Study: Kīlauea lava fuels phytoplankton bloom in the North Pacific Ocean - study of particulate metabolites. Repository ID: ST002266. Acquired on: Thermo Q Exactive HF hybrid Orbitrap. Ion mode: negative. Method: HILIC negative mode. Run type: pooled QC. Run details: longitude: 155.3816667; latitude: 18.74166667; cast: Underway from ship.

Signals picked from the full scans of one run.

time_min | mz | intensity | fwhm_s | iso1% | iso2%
9.50 | 168.9158 | 1.1e5 | 23 | - | -
9.50 | 166.8348 | 1.1e5 | 38 | - | -
9.54 | 338.0058 | 8.8e4 | 22 | - | -
9.54 | 137.8909 | 7.1e4 | 42 | - | -
9.54 | 152.0345 | 5.6e4 | 23 | - | -
9.55 | 109.0396 | 3.3e5 | 4 | - | -
9.55 | 132.0557 | 2.8e5 | 4 | - | -
9.55 | 91.0290 | 2.4e5 | 7 | - | -
9.55 | 120.0557 | 1.3e5 | 5 | - | -
9.55 | 159.0661 | 1.0e5 | 5 | - | -
9.55 | 130.9562 | 8.4e4 | 11 | - | -
9.57 | 61.0169 | 1.4e5 | 27 | - | -
9.57 | 190.9000 | 7.6e4 | 25 | - | -
9.57 | 188.9029 | 7.3e4 | 37 | - | -
9.57 | 268.8782 | 6.1e4 | 8 | - | -
9.57 | 150.0552 | 6.0e4 | 14 | - | -
9.58 | 232.9012 | 3.5e5 | 18 | - | -
9.58 | 162.8417 | 2.4e5 | 40 | - | -
9.58 | 218.0331 | 4.2e4 | 5 | - | -
9.60 | 172.8409 | 2.9e5 | 27 | - | -
9.60 | 94.9559 | 2.2e5 | 52 | - | -
9.60 | 291.0671 | 1.2e5 | 16 | - | -
9.60 | 170.9131 | 1.1e5 | 68 | - | -
9.60 | 61.0358 | 9.7e4 | 17 | - | -
9.60 | 233.9013 | 9.3e4 | 14 | - | -
9.60 | 340.0030 | 8.2e4 | 19 | - | -
9.60 | 266.8809 | 7.1e4 | 14 | - | -
9.61 | 60.8699 | 3.1e5 | 7 | - | -
9.61 | 61.1146 | 2.9e5 | 14 | - | -
9.61 | 176.8360 | 2.7e5 | 28 | - | -
9.61 | 61.0042 | 7.9e4 | 10 | - | -
9.61 | 61.0367 | 6.2e4 | 5 | - | -
9.61 | 199.1699 | 5.5e4 | 13 | - | -
9.63 | 186.8822 | 1.6e5 | 47 | - | -
9.63 | 234.8985 | 6.7e4 | 15 | - | -
9.63 | 96.9837 | 6.3e4 | 13 | - | -
9.63 | 228.0700 | 5.9e4 | 7 | - | -
9.63 | 102.0549 | 4.5e4 | 17 | - | -
9.64 | 247.0608 | 1.0e5 | 66 | - | -
9.64 | 229.8071 | 8.8e4 | 13 | - | -
9.64 | 209.9942 | 4.8e4 | 10 | - | -
9.66 | 206.8455 | 2.2e5 | 20 | - | -
9.66 | 230.8032 | 1.3e5 | 17 | - | -
9.66 | 180.0661 | 1.0e5 | 27 | - | -
9.66 | 320.7322 | 8.8e4 | 14 | - | -
9.66 | 284.7682 | 7.8e4 | 13 | - | -
9.66 | 282.7710 | 7.6e4 | 22 | - | -
9.66 | 178.8332 | 7.0e4 | 23 | - | -
9.66 | 175.8396 | 6.7e4 | 18 | - | -
9.66 | 242.7865 | 5.8e4 | 6 | - | -
9.67 | 208.8428 | 1.9e5 | 17 | - | -
9.67 | 136.8797 | 1.8e5 | 9 | - | -
9.67 | 108.9364 | 1.7e5 | 54 | - | -
9.67 | 207.8463 | 5.8e4 | 22 | - | -
9.69 | 228.8060 | 3.5e5 | 17 | - | -
9.69 | 61.0095 | 6.2e4 | 15 | - | -
9.69 | 87.0076 | 4.9e4 | 13 | - | -
9.70 | 188.8793 | 2.0e5 | 45 | - | -
9.70 | 210.8400 | 6.4e4 | 17 | - | -
9.70 | 162.8383 | 5.7e4 | 15 | - | -
9.70 | 189.8802 | 5.1e4 | 9 | - | -
9.70 | 130.9562 | 4.5e4 | 8 | - | -
9.72 | 60.8695 | 2.1e5 | 4 | - | -
9.72 | 204.8483 | 1.7e5 | 18 | - | -
9.72 | 120.9538 | 1.2e5 | 50 | - | -
9.72 | 61.0274 | 8.0e4 | 5 | - | -
9.72 | 122.9510 | 5.0e4 | 34 | - | -
9.72 | 333.0449 | 4.4e4 | 6 | - | -
9.73 | 211.9310 | 1.3e5 | 27 | - | -
9.73 | 214.0808 | 1.2e5 | 21 | - | -
9.73 | 181.0474 | 1.1e5 | 7 | - | -
9.73 | 209.8436 | 5.9e4 | 10 | - | -
9.75 | 318.7350 | 6.3e4 | 14 | - | -
9.75 | 138.0410 | 5.5e4 | 7 | - | -
9.75 | 239.1402 | 5.2e4 | 14 | - | -
9.75 | 626.1305 | 4.3e4 | 15 | - | -
9.75 | 259.9602 | 4.1e4 | 11 | - | -
9.76 | 313.9089 | 1.7e5 | 25 | - | -
9.76 | 61.0030 | 1.1e5 | 4 | - | -
9.76 | 214.8586 | 7.2e4 | 36 | - | -
9.76 | 292.8684 | 6.5e4 | 22 | - | -
9.76 | 168.0495 | 4.9e4 | 14 | - | -
9.76 | 130.8603 | 4.5e4 | 10 | - | -
9.78 | 308.8602 | 3.0e5 | 15 | - | -
9.78 | 136.8797 | 2.2e5 | 6 | - | -
9.78 | 332.9164 | 1.9e5 | 34 | - | -
9.78 | 60.9570 | 9.3e4 | 10 | - | -
9.78 | 110.9334 | 6.7e4 | 54 | - | -
9.78 | 324.8375 | 3.8e4 | 6 | - | -
9.79 | 315.9053 | 6.1e4 | 12 | - | -
9.79 | 331.0480 | 5.2e4 | 7 | - | -
9.79 | 288.9180 | 5.2e4 | 10 | - | -
9.79 | 368.8484 | 5.1e4 | 18 | - | -
9.79 | 605.5179 | 4.7e4 | 46 | - | -
9.81 | 107.0353 | 2.7e5 | 4 | - | -
9.81 | 83.0239 | 2.7e5 | 5 | - | -
9.81 | 234.9216 | 2.1e5 | 49 | - | -
9.81 | 109.0397 | 2.1e5 | 4 | - | -
9.81 | 132.0557 | 2.0e5 | 3 | - | -
9.81 | 310.8573 | 2.0e5 | 15 | - | -
9.81 | 336.8990 | 1.9e5 | 33 | - | -
9.81 | 145.0511 | 1.4e5 | 4 | - | -
9.81 | 276.9320 | 1.3e5 | 31 | - | -
9.81 | 91.0290 | 1.1e5 | 8 | - | -
9.81 | 121.0509 | 9.2e4 | 8 | - | -
9.81 | 290.9061 | 9.1e4 | 23 | - | -
9.81 | 212.9282 | 8.9e4 | 31 | - | -
9.81 | 115.0390 | 6.1e4 | 25 | - | -
9.81 | 168.8317 | 4.9e4 | 12 | - | -
9.81 | 159.0660 | 4.4e4 | 9 | - | -
9.82 | 60.9828 | 2.7e5 | 4 | - | -
9.82 | 314.9058 | 2.7e5 | 24 | - | -
9.82 | 312.8545 | 7.9e4 | 12 | - | -
9.82 | 150.9496 | 3.6e4 | 6 | - | -
9.84 | 257.9250 | 9.7e4 | 37 | - | -
9.84 | 256.2363 | 7.6e4 | 18 | - | -
9.84 | 230.9144 | 7.2e4 | 13 | - | -
9.84 | 96.9837 | 4.9e4 | 11 | - | -
9.85 | 329.9230 | 1.1e5 | 30 | - | -
9.85 | 290.8712 | 8.9e4 | 29 | - | -
9.85 | 275.9353 | 3.7e4 | 9 | - | -
9.87 | 268.9018 | 2.1e5 | 51 | - | -
9.87 | 306.8631 | 2.0e5 | 14 | 29 | -
9.87 | 214.9449 | 1.5e5 | 17 | - | -
9.87 | 289.9090 | 1.3e5 | 27 | - | -
9.87 | 270.8988 | 1.2e5 | 17 | - | -
9.87 | 365.8892 | 1.1e5 | 21 | - | -
9.87 | 309.8611 | 8.4e4 | 15 | - | -
9.87 | 335.9027 | 6.9e4 | 16 | - | -
9.87 | 312.8994 | 5.3e4 | 8 | - | -
9.87 | 352.8591 | 4.6e4 | 6 | - | -
9.87 | 189.8802 | 4.6e4 | 23 | - | -
9.88 | 287.9118 | 2.6e5 | 41 | - | -
9.88 | 111.9257 | 2.0e5 | 19 | - | -
9.88 | 227.7375 | 9.5e4 | 62 | - | -
9.88 | 259.9210 | 8.7e4 | 38 | - | -
9.88 | 72.9919 | 7.2e4 | 21 | - | -
9.88 | 626.1565 | 6.2e4 | 39 | - | -
9.88 | 195.9785 | 5.8e4 | 16 | - | -
9.88 | 137.9395 | 5.4e4 | 61 | - | -
9.88 | 128.5147 | 5.3e4 | 16 | - | -
9.90 | 216.9339 | 2.0e5 | 15 | - | -
9.90 | 170.9962 | 1.8e5 | 48 | - | -
9.90 | 228.9173 | 9.0e4 | 13 | - | -
9.90 | 88.0392 | 6.4e4 | 7 | - | -
9.90 | 156.9967 | 6.0e4 | 16 | - | -
9.90 | 605.5420 | 5.7e4 | 50 | - | -
9.90 | 172.8296 | 4.7e4 | 6 | - | -
9.90 | 71.0126 | 4.2e4 | 12 | - | -
9.91 | 250.9219 | 5.4e4 | 8 | - | -
9.93 | 233.9242 | 3.3e5 | 51 | - | -
9.93 | 213.9405 | 1.0e5 | 15 | - | -
9.93 | 173.9568 | 6.0e4 | 32 | - | -
9.93 | 180.0442 | 5.3e4 | 9 | - | -
9.93 | 212.8618 | 4.8e4 | 10 | - | -
9.95 | 61.0037 | 8.9e4 | 8 | - | -
9.95 | 242.7867 | 6.8e4 | 25 | - | -
9.95 | 228.0700 | 4.9e4 | 8 | - | -
9.95 | 174.9541 | 4.8e4 | 18 | - | -
9.95 | 242.1036 | 4.5e4 | 8 | - | -
9.95 | 172.9103 | 4.4e4 | 23 | - | -
9.96 | 212.9476 | 3.0e5 | 17 | - | -
9.96 | 136.8796 | 2.3e5 | 4 | - | -
9.96 | 311.9124 | 1.3e5 | 31 | - | -
9.96 | 61.1151 | 1.2e5 | 7 | - | -
9.96 | 238.7925 | 6.8e4 | 20 | - | -
9.96 | 61.0359 | 5.8e4 | 13 | - | -
9.98 | 171.0657 | 1.2e5 | 11 | - | -
9.98 | 311.1616 | 1.1e5 | 12 | - | -
9.98 | 190.8765 | 1.0e5 | 42 | - | -
9.98 | 240.7897 | 9.2e4 | 28 | - | -
9.98 | 127.0754 | 5.9e4 | 9 | - | -
9.98 | 234.9289 | 5.7e4 | 43 | - | -
9.98 | 214.9140 | 3.7e4 | 8 | - | -
9.99 | 366.8865 | 2.3e5 | 41 | - | -
9.99 | 347.8788 | 5.3e4 | 10 | - | -
9.99 | 101.0233 | 4.4e4 | 25 | - | -
9.99 | 341.9778 | 3.7e4 | 8 | - | -
10.01 | 302.0289 | 1.7e5 | 9 | - | -
10.01 | 200.0926 | 1.4e5 | 8 | - | -
10.01 | 342.0002 | 1.1e5 | 10 | - | -
10.01 | 226.0719 | 1.0e5 | 9 | - | -
10.01 | 311.9023 | 8.2e4 | 39 | - | -
10.01 | 93.9595 | 8.1e4 | 39 | - | -
10.01 | 435.9227 | 5.1e4 | 6 | - | -
10.01 | 197.8074 | 4.4e4 | 8 | - | -
10.01 | 626.1317 | 4.1e4 | 25 | - | -
10.01 | 85.0283 | 4.0e4 | 7 | - | -
10.02 | 187.0971 | 1.2e5 | 8 | - | -
10.02 | 182.0816 | 1.0e5 | 8 | - | -
10.02 | 60.9570 | 6.7e4 | 16 | - | -
10.02 | 77.9684 | 6.2e4 | 7 | - | -
10.02 | 160.8413 | 6.1e4 | 9 | - | -
10.02 | 128.5149 | 5.7e4 | 13 | - | -
10.02 | 168.0658 | 5.4e4 | 9 | - | -
10.02 | 93.9219 | 3.4e4 | 6 | - | -
10.04 | 136.8797 | 2.5e5 | 4 | - | -
10.04 | 304.0261 | 5.6e4 | 9 | - | -
10.04 | 137.9173 | 4.2e4 | 53 | - | -
10.05 | 280.0598 | 5.0e4 | 7 | - | -
10.05 | 372.8663 | 4.6e4 | 12 | - | -
10.09 | 60.8695 | 1.3e5 | 5 | - | -
10.09 | 293.8915 | 8.0e4 | 51 | - | -
10.10 | 442.8673 | 1.1e5 | 18 | - | -
10.10 | 145.0511 | 6.3e4 | 10 | - | -
10.12 | 120.0557 | 8.1e4 | 4 | - | -
10.12 | 130.0401 | 6.6e4 | 4 | - | -
10.13 | 229.8072 | 4.0e4 | 12 | - | -
10.15 | 245.0433 | 1.7e5 | 20 | - | -
10.15 | 371.8688 | 8.4e4 | 14 | - | -
10.15 | 247.0405 | 6.2e4 | 17 | - | -
10.15 | 172.8300 | 3.8e4 | 10 | - | -
10.16 | 204.8251 | 7.3e4 | 26 | - | -
10.16 | 285.0459 | 6.3e4 | 12 | - | -
10.16 | 312.8996 | 5.2e4 | 31 | - | -
10.16 | 412.8253 | 4.0e4 | 8 | - | -
10.16 | 210.8402 | 3.1e4 | 10 | - | -
10.18 | 290.0736 | 9.7e4 | 14 | - | -
10.18 | 177.0399 | 5.1e4 | 6 | - | -
10.20 | 143.0452 | 8.9e4 | 8 | - | -
10.20 | 131.2746 | 8.2e4 | 62 | - | -
10.20 | 128.5153 | 6.5e4 | 20 | - | -
10.20 | 81.0446 | 6.2e4 | 8 | - | -
10.20 | 357.9551 | 5.5e4 | 26 | - | -
10.20 | 253.0932 | 4.3e4 | 14 | - | -
10.20 | 197.0679 | 3.0e4 | 10 | - | -
10.21 | 107.0352 | 2.5e5 | 9 | - | -
10.21 | 121.0509 | 1.0e5 | 14 | - | -
10.21 | 130.5035 | 7.8e4 | 25 | - | -
10.23 | 61.1149 | 9.7e4 | 5 | - | -
10.23 | 348.8766 | 6.5e4 | 17 | - | -
10.23 | 60.9475 | 5.6e4 | 19 | - | -
10.24 | 291.0670 | 3.1e5 | 18 | - | -
10.26 | 306.8807 | 9.2e4 | 7 | - | -
10.26 | 310.8749 | 6.9e4 | 6 | - | -
10.26 | 227.7323 | 6.1e4 | 23 | - | -
10.27 | 181.0712 | 2.8e5 | 15 | - | -
10.27 | 250.9317 | 1.2e5 | 7 | - | -
10.27 | 155.0107 | 1.1e5 | 9 | - | -
10.27 | 308.8779 | 9.6e4 | 8 | - | -
10.27 | 415.9140 | 4.7e4 | 20 | - | -
10.29 | 262.7843 | 5.5e4 | 49 | - | -
10.29 | 259.1303 | 5.0e4 | 14 | - | -
10.29 | 171.0665 | 4.1e4 | 7 | - | -
10.29 | 260.7610 | 3.9e4 | 5 | - | -
10.29 | 132.8566 | 3.4e4 | 15 | - | -
10.30 | 136.8798 | 3.2e5 | 19 | - | -
10.30 | 219.0515 | 4.0e4 | 6 | - | -
10.30 | 233.1544 | 3.8e4 | 8 | - | -
10.32 | 174.8386 | 3.4e5 | 4 | - | -
10.32 | 370.8691 | 3.3e5 | 37 | - | -
10.32 | 346.8800 | 2.9e5 | 4 | - | -
10.32 | 257.9393 | 2.0e5 | 7 | - | -
10.32 | 172.8410 | 1.9e5 | 5 | - | -
10.32 | 424.8567 | 1.6e5 | 5 | - | -
10.32 | 187.0607 | 1.5e5 | 7 | - | -
10.32 | 96.9210 | 1.4e5 | 62 | - | -
10.32 | 348.8698 | 1.3e5 | 7 | - | -
10.32 | 347.8785 | 9.3e4 | 11 | - | -
10.32 | 430.8360 | 9.2e4 | 28 | - | -
10.32 | 294.8886 | 7.4e4 | 39 | - | -
10.32 | 352.8588 | 6.9e4 | 33 | - | -
10.32 | 412.8255 | 6.0e4 | 7 | - | -
10.32 | 259.9364 | 5.7e4 | 16 | - | -
10.32 | 105.0182 | 4.3e4 | 7 | - | -
10.32 | 115.9198 | 4.1e4 | 5 | - | -
10.32 | 508.8138 | 4.1e4 | 30 | - | -
10.32 | 88.0028 | 4.0e4 | 12 | - | -
10.32 | 212.9572 | 3.4e4 | 7 | - | -
10.32 | 550.7705 | 3.3e4 | 4 | - | -
10.33 | 173.9568 | 4.5e4 | 22 | - | -
10.33 | 157.0611 | 3.6e4 | 7 | - | -
10.35 | 196.8013 | 4.9e4 | 15 | - | -
10.35 | 99.0076 | 4.8e4 | 8 | - | -
10.35 | 156.9958 | 3.5e4 | 8 | - | -
10.35 | 141.0005 | 3.1e4 | 9 | - | -
10.37 | 227.7364 | 7.0e4 | 12 | - | -
10.37 | 355.9580 | 5.9e4 | 31 | - | -
10.37 | 372.8662 | 4.2e4 | 24 | - | -
10.38 | 194.8035 | 7.7e4 | 63 | - | -
10.38 | 189.8802 | 3.4e4 | 8 | - | -
10.41 | 140.0012 | 5.2e4 | 14 | - | -
10.43 | 60.9831 | 7.8e4 | 11 | - | -
10.44 | 202.8281 | 6.3e4 | 47 | - | -
10.44 | 130.5027 | 5.8e4 | 13 | - | -
10.44 | 72.9919 | 5.6e4 | 14 | - | -
10.44 | 314.7263 | 4.9e4 | 38 | - | -
10.44 | 115.0390 | 2.5e4 | 6 | - | -
10.46 | 128.5152 | 6.4e4 | 6 | - | -
10.46 | 60.8694 | 5.8e4 | 4 | - | -
10.46 | 192.8055 | 4.0e4 | 13 | - | -
10.46 | 115.9199 | 3.3e4 | 11 | - | -
10.47 | 129.2687 | 7.1e4 | 62 | - | -
10.47 | 160.0273 | 5.1e4 | 15 | - | -
10.47 | 135.9202 | 5.1e4 | 42 | - | -
10.47 | 264.7814 | 3.7e4 | 10 | - | -
10.49 | 213.0729 | 4.4e4 | 7 | - | -
10.49 | 810.1263 | 2.9e4 | 10 | - | -
10.50 | 287.1252 | 3.1e5 | 10 | 10 | -
10.50 | 167.0125 | 1.0e5 | 13 | - | -
10.50 | 407.0004 | 6.9e4 | 8 | - | -
10.50 | 323.1019 | 3.4e4 | 8 | - | -
10.50 | 133.2807 | 3.2e4 | 13 | - | -
10.52 | 128.9181 | 8.0e4 | 55 | - | -
10.52 | 265.1198 | 5.9e4 | 7 | - | -
10.52 | 260.9182 | 3.6e4 | 13 | - | -
10.52 | 605.5181 | 3.3e4 | 8 | - | -
10.54 | 327.1202 | 3.2e5 | 8 | 16 | -
10.54 | 283.1304 | 1.0e5 | 8 | - | -
10.54 | 281.0880 | 5.3e4 | 7 | - | -
10.54 | 110.9334 | 3.4e4 | 9 | - | -
10.55 | 316.7231 | 4.6e4 | 18 | - | -
10.55 | 225.0169 | 4.0e4 | 5 | - | -
10.57 | 329.9231 | 3.8e4 | 24 | - | -
10.57 | 162.8382 | 3.1e4 | 9 | - | -
10.57 | 385.0671 | 2.7e4 | 7 | - | -
10.58 | 128.8640 | 9.8e4 | 65 | - | -
10.58 | 128.5152 | 6.7e4 | 17 | - | -
10.58 | 124.0142 | 4.8e4 | 6 | - | -
10.58 | 130.9990 | 3.0e4 | 8 | - | -
10.58 | 114.9251 | 2.9e4 | 6 | - | -
10.60 | 168.0173 | 8.5e4 | 7 | - | -
10.60 | 836.0098 | 8.4e4 | 9 | - | -
10.60 | 108.9009 | 7.9e4 | 53 | - | -
10.60 | 262.9414 | 4.4e4 | 4 | - | -
10.60 | 132.9138 | 3.6e4 | 24 | - | -
10.61 | 217.0296 | 1.3e5 | 29 | - | -
10.61 | 110.8979 | 5.5e4 | 50 | - | -
10.61 | 229.8070 | 4.7e4 | 12 | - | -
10.61 | 260.9443 | 4.6e4 | 6 | - | -
10.63 | 342.9606 | 5.0e4 | 7 | - | -
10.64 | 338.9663 | 3.0e5 | 7 | 21 | 86
10.64 | 404.5594 | 3.8e4 | 11 | - | -
10.64 | 203.0923 | 3.5e4 | 9 | - | -
10.64 | 213.0729 | 3.3e4 | 9 | - | -
10.66 | 302.9897 | 2.4e5 | 7 | 14 | 46
10.66 | 398.9096 | 1.1e5 | 7 | 30 | 67
10.66 | 396.9123 | 8.7e4 | 7 | 35 | -
10.66 | 149.0447 | 7.8e4 | 9 | - | -
10.66 | 94.9297 | 3.5e4 | 16 | - | -
10.67 | 116.9274 | 4.4e4 | 8 | - | -
10.67 | 127.8965 | 3.5e4 | 20 | - | -
10.69 | 125.8989 | 1.1e5 | 18 | - | -
10.69 | 695.3334 | 8.9e4 | 14 | - | -
10.69 | 260.0780 | 8.4e4 | 7 | - | -
10.69 | 132.4917 | 3.8e4 | 23 | - | -
10.69 | 568.9970 | 3.2e4 | 11 | - | -
10.70 | 349.1145 | 7.9e4 | 6 | - | -
10.70 | 515.9930 | 5.3e4 | 18 | - | -
10.70 | 91.0290 | 3.7e4 | 6 | - | -
10.70 | 156.9957 | 3.7e4 | 16 | - | -
10.72 | 160.0607 | 1.5e5 | 7 | - | -
10.72 | 460.9930 | 6.4e4 | 10 | - | -
10.72 | 199.9698 | 4.7e4 | 13 | - | -
10.72 | 245.1143 | 3.3e4 | 6 | - | -
10.74 | 286.1067 | 1.5e5 | 10 | - | -
10.74 | 150.8598 | 1.4e5 | 45 | - | -
10.74 | 273.1208 | 1.1e5 | 16 | - | -
10.74 | 840.0037 | 7.6e4 | 8 | - | -
10.74 | 696.6650 | 6.3e4 | 12 | - | -
10.74 | 498.9911 | 5.9e4 | 16 | - | -
10.74 | 838.6732 | 5.9e4 | 15 | - | -
10.74 | 596.4971 | 5.4e4 | 7 | - | -
10.74 | 516.9923 | 4.4e4 | 8 | - | -
10.74 | 142.0501 | 4.4e4 | 4 | - | -
10.74 | 114.9251 | 3.6e4 | 10 | - | -
10.74 | 199.9536 | 3.5e4 | 11 | - | -
10.74 | 305.9771 | 3.3e4 | 12 | - | -
10.74 | 191.0557 | 3.3e4 | 7 | - | -
10.74 | 408.9884 | 3.1e4 | 7 | - | -
10.75 | 330.4817 | 8.4e4 | 9 | - | -
10.75 | 355.9848 | 8.2e4 | 10 | - | -
10.75 | 837.3421 | 7.8e4 | 11 | - | -
10.75 | 288.1038 | 5.5e4 | 11 | - | -
10.75 | 783.0072 | 4.9e4 | 10 | - | -
10.75 | 436.4875 | 4.3e4 | 7 | - | -
10.75 | 427.6548 | 4.0e4 | 6 | - | -
10.75 | 173.0814 | 3.2e4 | 8 | - | -
10.75 | 115.9198 | 3.0e4 | 7 | - | -
10.75 | 640.9991 | 2.6e4 | 9 | - | -
10.77 | 130.8603 | 1.0e5 | 52 | - | -
10.77 | 838.0083 | 9.9e4 | 14 | - | -
10.77 | 99.0077 | 5.6e4 | 11 | - | -
10.77 | 461.9913 | 3.3e4 | 6 | - | -
10.77 | 353.9879 | 3.1e4 | 8 | - | -
10.77 | 410.9850 | 2.6e4 | 7 | - | -
10.78 | 193.9786 | 2.7e5 | 14 | - | -
10.78 | 236.1139 | 1.8e5 | 10 | - | -
10.78 | 329.4832 | 1.2e5 | 12 | - | -
10.78 | 695.9985 | 1.0e5 | 6 | - | -
10.78 | 354.9865 | 7.0e4 | 10 | - | -
10.78 | 250.9766 | 6.1e4 | 13 | - | -
10.78 | 407.9899 | 5.8e4 | 9 | - | -
10.78 | 730.0041 | 5.6e4 | 12 | - | -
10.78 | 327.4859 | 5.6e4 | 9 | - | -
10.78 | 658.6677 | 4.5e4 | 6 | - | -
10.78 | 517.9906 | 4.5e4 | 13 | - | -
10.78 | 196.8012 | 3.8e4 | 18 | - | -
10.78 | 383.4855 | 3.6e4 | 6 | - | -
10.78 | 411.9839 | 3.3e4 | 6 | - | -
